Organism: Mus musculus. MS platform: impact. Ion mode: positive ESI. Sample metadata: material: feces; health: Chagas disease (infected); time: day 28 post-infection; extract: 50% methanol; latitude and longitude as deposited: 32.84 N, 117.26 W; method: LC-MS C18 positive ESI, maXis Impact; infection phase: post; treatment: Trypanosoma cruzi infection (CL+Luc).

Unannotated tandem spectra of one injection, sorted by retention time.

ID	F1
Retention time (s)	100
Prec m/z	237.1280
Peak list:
- (84.0880,5)
- (103.0616,9)
- (107.0592,6)
- (110.0769,4)
- (120.0866,94)
- (121.0900,5)
- (131.0551,8)
- (161.0153,4)
- (166.0931,9)
- (167.9244,8)
- (169.9386,9)
- (174.9896,8)
- (183.9173,12)
- (184.9742,5)
- (185.9332,8)
- (198.9361,14)
- (200.9313,4)
- (201.9295,5)
- (203.9433,12)
- (204.9516,8)
- (205.9311,4)
- (213.9304,6)
- (216.9454,20)
- (217.9486,5)
- (219.9402,5)
- (234.9559,100)

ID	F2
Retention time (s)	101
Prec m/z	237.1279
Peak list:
- (84.0899,4)
- (103.0589,3)
- (110.0300,2)
- (110.0750,3)
- (120.0597,4)
- (120.0864,100)
- (121.0910,10)
- (129.1085,4)
- (131.0565,3)
- (166.0919,17)
- (167.9236,4)
- (168.9321,4)
- (168.9781,3)
- (169.9384,7)
- (174.9888,3)
- (183.9151,4)
- (185.9319,3)
- (186.9414,5)
- (198.9353,17)
- (200.9315,5)
- (201.9268,4)
- (203.9431,6)
- (212.9405,2)
- (213.9294,3)
- (216.9445,11)
- (218.9489,3)
- (234.9556,90)

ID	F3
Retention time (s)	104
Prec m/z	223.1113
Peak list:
- (84.0893,4)
- (91.0599,3)
- (103.0611,14)
- (105.0755,3)
- (107.0667,13)
- (108.0738,19)
- (110.0785,3)
- (115.9847,3)
- (120.0874,100)
- (121.0906,10)
- (130.0929,4)
- (132.0860,3)
- (146.0704,8)
- (156.9815,4)
- (159.0841,6)
- (166.0912,7)
- (170.0759,4)
- (174.9909,10)
- (176.9846,6)
- (179.0052,3)
- (184.9731,8)
- (185.0868,23)
- (186.0941,33)
- (194.9950,4)
- (221.0616,5)

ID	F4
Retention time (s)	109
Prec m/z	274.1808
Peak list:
- (72.0906,5)
- (84.9678,4)
- (91.0602,2)
- (100.0805,4)
- (116.0773,6)
- (118.0916,3)
- (120.0865,2)
- (129.1110,11)
- (160.0838,3)
- (179.1222,2)
- (198.9348,11)
- (216.9469,23)
- (230.9335,4)
- (234.9556,100)
- (235.9542,5)
- (236.9576,3)
- (248.9387,4)
- (252.9677,26)

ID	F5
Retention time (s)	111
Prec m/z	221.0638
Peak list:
- (107.0643,20)
- (108.0742,58)
- (110.0774,6)
- (120.0869,26)
- (146.0695,8)
- (158.9706,5)
- (159.0833,7)
- (169.0681,6)
- (170.0741,5)
- (174.9870,6)
- (176.9859,9)
- (185.0875,81)
- (186.0947,100)
- (221.0638,28)

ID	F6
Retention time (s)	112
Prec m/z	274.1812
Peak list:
- (70.0739,3)
- (72.0895,3)
- (84.0905,2)
- (84.9662,3)
- (107.0560,3)
- (116.0773,2)
- (118.0907,3)
- (121.0721,2)
- (129.1079,12)
- (130.0617,2)
- (143.1226,2)
- (153.0688,4)
- (158.9321,3)
- (166.9621,2)
- (170.9734,2)
- (171.0821,3)
- (198.9347,14)
- (212.9242,2)
- (216.9460,26)
- (234.9559,100)
- (235.9542,5)
- (236.9521,4)
- (252.9326,2)
- (252.9666,31)
- (253.9646,3)
- (267.9217,2)

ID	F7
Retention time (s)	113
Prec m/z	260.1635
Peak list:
- (86.1041,25)
- (107.0554,6)
- (120.0874,8)
- (130.0924,8)
- (132.1087,28)
- (143.1230,21)
- (146.0634,5)
- (189.1299,11)
- (194.9134,7)
- (198.9366,23)
- (200.9334,6)
- (212.9220,9)
- (216.9473,10)
- (230.9368,14)
- (234.9562,100)
- (235.9556,8)
- (236.9545,13)
- (244.9398,7)
- (248.9411,18)
- (252.9655,31)
- (254.9651,8)

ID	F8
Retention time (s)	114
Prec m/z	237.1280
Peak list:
- (84.0884,7)
- (84.9672,4)
- (103.0605,6)
- (107.0579,4)
- (110.0788,2)
- (117.0653,3)
- (120.0867,49)
- (131.0558,3)
- (166.0928,3)
- (167.9233,3)
- (168.9285,7)
- (169.9371,10)
- (174.9910,4)
- (180.9258,3)
- (183.9167,6)
- (185.9339,3)
- (186.9424,7)
- (198.9344,13)
- (199.9375,3)
- (200.9367,3)
- (201.9252,5)
- (203.9425,10)
- (204.9536,5)
- (216.9445,22)
- (218.9353,4)
- (234.9561,100)
- (234.9987,3)
- (235.1432,4)

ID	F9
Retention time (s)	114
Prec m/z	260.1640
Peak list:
- (70.0734,7)
- (84.0514,9)
- (84.0887,8)
- (86.1042,32)
- (110.0797,6)
- (120.0865,11)
- (132.1071,33)
- (143.1246,19)
- (144.0858,5)
- (158.9333,6)
- (189.1276,8)
- (194.9106,9)
- (198.9352,14)
- (212.9233,13)
- (216.9433,31)
- (230.9356,19)
- (234.9557,100)
- (235.9498,8)
- (236.9558,8)
- (244.9424,15)
- (248.9431,18)
- (252.9663,43)

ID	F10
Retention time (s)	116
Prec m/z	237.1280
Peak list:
- (84.0885,7)
- (110.0779,5)
- (120.0869,29)
- (121.0893,3)
- (132.0835,4)
- (145.0272,4)
- (166.0930,3)
- (168.9304,8)
- (168.9735,4)
- (169.9383,6)
- (170.9351,3)
- (178.9237,4)
- (180.9230,7)
- (183.9154,6)
- (185.9338,6)
- (186.9388,9)
- (198.9337,17)
- (199.9347,4)
- (200.9345,6)
- (201.9272,6)
- (203.9415,18)
- (216.9469,20)
- (218.9425,6)
- (234.9556,100)
- (235.1456,4)

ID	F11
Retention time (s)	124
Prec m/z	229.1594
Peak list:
- (70.0736,24)
- (72.0879,3)
- (84.9662,4)
- (86.1034,54)
- (110.0763,4)
- (116.0772,100)
- (136.0748,4)
- (146.9744,4)
- (156.9810,4)
- (174.9875,5)
- (175.1262,4)
- (175.9859,4)
- (200.9506,6)

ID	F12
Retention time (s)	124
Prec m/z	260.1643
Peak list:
- (70.0735,6)
- (84.0506,11)
- (84.0894,9)
- (84.9667,8)
- (86.1044,32)
- (101.0757,5)
- (110.0776,7)
- (120.0876,14)
- (129.1072,6)
- (132.1083,36)
- (143.1252,24)
- (146.0677,8)
- (170.0677,7)
- (189.1273,17)
- (194.9136,12)
- (198.1181,8)
- (198.9359,9)
- (212.9234,13)
- (216.9453,18)
- (218.9432,5)
- (230.9364,15)
- (233.0937,6)
- (234.9555,100)
- (236.9519,8)
- (244.9403,9)
- (248.9478,19)
- (252.9664,19)
- (253.9617,5)

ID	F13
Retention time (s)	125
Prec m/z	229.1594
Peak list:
- (69.0789,10)
- (70.0736,32)
- (86.1035,64)
- (116.0767,100)
- (118.9479,5)
- (174.9876,10)
- (175.9903,6)
- (176.9891,4)
- (184.9750,7)
- (200.9492,17)

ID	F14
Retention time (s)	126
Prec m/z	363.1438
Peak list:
- (86.0422,11)
- (130.0560,4)
- (141.0739,5)
- (144.0837,4)
- (148.0450,5)
- (148.0666,6)
- (185.1022,4)
- (205.1026,4)
- (219.0825,8)
- (232.1140,5)
- (260.1061,30)
- (276.1012,4)
- (278.1172,34)
- (279.1207,6)
- (304.0961,100)
- (305.0987,23)
- (336.9241,5)
- (337.2065,8)
- (338.9109,6)

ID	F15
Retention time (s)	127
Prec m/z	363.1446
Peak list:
- (86.0425,10)
- (86.1040,4)
- (120.0882,4)
- (140.0764,5)
- (144.0866,4)
- (150.0600,6)
- (156.0862,4)
- (176.0733,7)
- (209.0464,5)
- (260.1072,35)
- (261.1096,6)
- (276.1003,5)
- (278.1200,38)
- (279.1235,6)
- (302.8988,4)
- (304.0967,100)
- (305.0987,10)
- (310.9174,5)
- (320.8964,5)
- (338.9108,4)

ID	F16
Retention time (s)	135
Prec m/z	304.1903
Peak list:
- (72.0885,14)
- (74.0674,19)
- (82.0716,5)
- (84.0882,19)
- (86.1036,52)
- (100.0822,100)
- (101.0780,8)
- (102.0980,15)
- (110.0692,12)
- (120.0854,12)
- (123.1219,9)
- (126.0968,10)
- (127.0912,6)
- (128.0761,12)
- (129.1051,8)
- (130.0935,10)
- (132.1081,22)
- (137.1140,7)
- (145.1038,45)
- (146.0868,30)
- (173.0973,6)
- (185.1718,11)
- (187.1492,9)
- (197.1345,6)
- (203.1447,11)
- (221.1703,7)
- (227.8891,9)
- (245.1343,9)
- (245.9023,12)
- (246.8992,6)
- (259.1710,8)
- (263.9101,43)
- (264.2064,7)
- (264.9060,8)
- (281.9205,7)
- (302.2008,7)

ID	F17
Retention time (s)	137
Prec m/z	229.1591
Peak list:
- (69.0784,7)
- (70.0733,26)
- (72.0891,8)
- (84.0880,5)
- (86.1038,64)
- (87.1075,3)
- (110.0772,3)
- (116.0768,100)
- (117.0794,4)
- (149.0661,4)
- (200.9533,3)
- (209.9588,2)
- (212.9257,2)

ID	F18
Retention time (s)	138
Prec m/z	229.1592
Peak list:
- (69.0781,7)
- (70.0735,32)
- (72.0890,16)
- (84.0870,3)
- (84.9656,2)
- (86.1039,65)
- (87.1067,5)
- (110.0770,5)
- (113.1130,2)
- (116.0771,100)
- (117.0795,3)
- (129.1078,2)
- (149.0653,4)
- (184.9750,3)
- (200.9515,4)

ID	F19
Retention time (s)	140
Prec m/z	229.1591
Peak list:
- (69.0777,3)
- (70.0736,32)
- (71.0765,3)
- (72.0891,35)
- (85.0482,2)
- (86.1036,76)
- (87.1074,2)
- (113.1146,2)
- (116.0768,100)
- (117.0791,5)
- (130.0934,2)
- (132.1091,3)
- (149.0634,3)
- (174.9877,4)
- (200.9510,3)

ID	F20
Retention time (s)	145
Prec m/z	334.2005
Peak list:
- (74.0689,12)
- (84.0515,13)
- (84.0876,4)
- (86.1047,13)
- (102.0622,29)
- (107.0559,13)
- (110.0772,6)
- (112.0829,12)
- (116.0781,4)
- (128.0754,4)
- (129.1085,5)
- (130.0919,100)
- (131.0951,6)
- (132.1078,26)
- (133.1103,4)
- (136.0819,9)
- (141.0725,5)
- (155.0885,17)
- (156.0847,4)
- (157.1037,16)
- (169.1398,5)
- (173.0975,29)
- (175.1132,36)
- (185.0991,4)
- (187.1148,5)
- (187.1504,9)
- (197.1337,20)
- (203.1083,9)
- (215.1418,9)
- (232.1130,8)
- (233.1538,18)
- (243.1378,9)
- (263.0204,4)
- (272.1630,8)
- (291.0164,7)
- (312.9293,4)

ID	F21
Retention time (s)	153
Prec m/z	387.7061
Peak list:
- (70.0735,21)
- (84.0516,19)
- (84.0872,10)
- (86.1040,41)
- (87.0630,12)
- (98.0299,9)
- (102.0613,29)
- (110.0774,10)
- (129.1080,38)
- (130.0927,18)
- (132.1089,26)
- (136.0798,18)
- (139.0557,10)
- (141.0714,30)
- (143.0509,27)
- (143.1236,20)
- (147.1189,41)
- (155.0878,13)
- (157.1034,17)
- (159.0816,41)
- (173.0985,14)
- (184.0738,14)
- (185.0620,9)
- (185.0986,12)
- (187.0774,29)
- (197.1339,13)
- (201.1287,33)
- (202.0888,13)
- (212.1075,10)
- (213.0572,10)
- (226.1593,10)
- (239.1069,23)
- (244.1693,100)
- (245.1699,14)
- (281.1162,15)
- (331.2023,25)

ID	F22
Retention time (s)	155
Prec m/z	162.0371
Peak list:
- (89.0455,27)
- (91.0630,9)
- (95.0562,6)
- (105.0654,6)
- (106.0708,6)
- (107.0565,10)
- (115.0465,5)
- (116.0554,100)
- (117.0424,5)
- (117.0600,13)
- (119.0241,6)
- (126.0399,4)
- (127.0225,5)
- (128.0270,8)
- (132.0522,5)
- (133.0580,9)
- (134.0658,38)
- (143.0425,7)
- (144.0509,75)
- (145.0555,14)
- (146.0642,12)
- (148.0430,8)

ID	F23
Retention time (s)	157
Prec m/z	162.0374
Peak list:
- (79.0620,3)
- (89.0459,47)
- (90.0434,4)
- (91.0611,4)
- (92.0569,2)
- (95.0543,2)
- (105.0507,4)
- (106.0715,8)
- (107.0559,15)
- (115.0489,2)
- (116.0556,100)
- (117.0385,3)
- (117.0615,11)
- (119.0247,3)
- (126.0393,2)
- (128.0292,4)
- (133.0587,11)
- (134.0658,37)
- (135.0673,2)
- (143.0417,5)
- (144.0513,73)
- (145.0552,8)
- (146.0665,8)
- (148.0129,3)
- (148.0456,3)

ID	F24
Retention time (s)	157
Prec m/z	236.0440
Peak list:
- (89.0446,2)
- (106.0716,2)
- (107.0562,2)
- (116.0556,10)
- (120.0882,3)
- (134.0653,11)
- (144.0504,16)
- (146.0649,4)
- (148.0441,4)
- (162.0607,100)
- (163.0641,12)
- (164.0761,4)
- (174.0292,3)
- (184.0135,3)
- (188.0769,2)
- (190.0236,3)
- (192.0389,6)
- (200.0089,2)
- (202.0232,7)
- (208.0090,3)
- (208.0346,2)
- (210.0495,10)
- (218.0170,4)
- (220.0334,15)
- (228.0570,8)
- (233.9898,5)

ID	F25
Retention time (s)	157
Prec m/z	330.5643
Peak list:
- (134.0657,3)
- (144.0506,4)
- (162.0605,100)
- (163.0639,9)
- (174.0276,2)
- (190.0548,3)
- (192.0387,5)
- (202.0229,7)
- (208.0652,12)
- (210.0489,8)
- (218.0170,2)
- (220.0329,11)
- (228.0586,5)
- (236.0291,3)
- (238.0432,13)
- (246.0124,7)
- (254.0380,7)
- (256.0530,14)
- (264.0226,18)
- (282.0324,43)
- (283.0357,4)
- (300.0422,7)

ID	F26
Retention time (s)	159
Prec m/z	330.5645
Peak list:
- (134.0660,4)
- (144.0504,5)
- (162.0607,100)
- (163.0638,9)
- (190.0552,3)
- (192.0387,4)
- (202.0224,7)
- (208.0657,10)
- (210.0488,8)
- (218.0175,2)
- (220.0329,9)
- (228.0586,6)
- (236.0293,4)
- (238.0436,14)
- (246.0120,6)
- (254.0380,7)
- (256.0540,15)
- (264.0223,17)
- (282.0327,41)
- (283.0355,4)
- (300.0429,6)

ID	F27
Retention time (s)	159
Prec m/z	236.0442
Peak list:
- (91.0605,3)
- (116.0556,7)
- (120.0877,2)
- (134.0669,12)
- (135.0695,2)
- (136.0807,2)
- (144.0500,18)
- (145.0543,2)
- (146.0647,5)
- (148.0452,4)
- (162.0606,100)
- (163.0645,10)
- (164.0762,4)
- (174.0295,4)
- (192.0379,8)
- (200.0045,3)
- (202.0217,6)
- (205.9900,2)
- (208.0332,5)
- (210.0494,12)
- (218.0182,5)
- (220.0329,8)
- (224.0273,3)
- (226.0436,3)
- (228.0592,9)
- (233.9900,6)

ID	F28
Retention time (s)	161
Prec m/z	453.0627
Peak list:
- (86.1023,2)
- (110.0777,4)
- (136.0824,3)
- (162.0595,20)
- (163.0653,3)
- (190.0542,3)
- (202.0223,7)
- (208.0665,5)
- (209.1448,3)
- (210.0483,6)
- (220.0335,8)
- (228.0588,4)
- (230.0467,3)
- (237.1367,2)
- (238.0432,12)
- (239.0473,2)
- (246.0146,19)
- (247.0164,2)
- (254.0388,4)
- (256.0533,19)
- (264.0216,42)
- (265.0250,5)
- (273.0276,4)
- (282.0327,100)
- (283.0373,16)
- (284.0333,3)
- (300.0435,16)
- (301.0469,3)
- (365.0681,2)
- (411.0804,3)
- (453.0657,10)

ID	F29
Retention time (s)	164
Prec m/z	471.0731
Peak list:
- (72.0892,14)
- (86.1042,35)
- (110.0759,12)
- (120.0864,27)
- (129.1084,18)
- (136.0818,15)
- (156.0825,21)
- (162.0614,100)
- (178.0770,64)
- (188.0752,31)
- (199.1864,13)
- (200.1447,34)
- (201.1253,14)
- (208.0669,28)
- (230.0502,13)
- (233.9887,13)
- (236.0027,17)
- (260.1105,17)
- (262.0173,46)
- (262.0651,16)
- (264.0236,20)
- (265.1107,28)
- (265.1552,14)
- (267.1236,31)
- (267.1669,16)
- (282.0317,35)
- (295.0983,43)
- (351.0464,13)
- (379.0408,17)
- (381.0531,13)
- (395.0382,19)
- (397.0500,41)
- (398.0536,19)
- (399.0615,19)
- (423.0303,17)
- (469.0336,12)

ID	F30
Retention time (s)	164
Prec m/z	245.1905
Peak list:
- (69.0785,5)
- (84.0884,3)
- (86.1038,47)
- (116.0553,8)
- (129.1108,2)
- (132.1090,2)
- (134.0660,11)
- (136.0799,3)
- (144.0499,14)
- (146.0655,2)
- (148.0443,3)
- (162.0609,100)
- (163.0641,5)
- (174.0276,4)
- (184.0136,2)
- (190.0232,3)
- (192.0378,9)
- (202.0235,9)
- (208.0330,4)
- (210.0490,21)
- (218.0154,5)
- (220.0328,17)
- (226.0443,3)
- (228.0582,14)
- (236.0275,10)
- (238.0431,23)
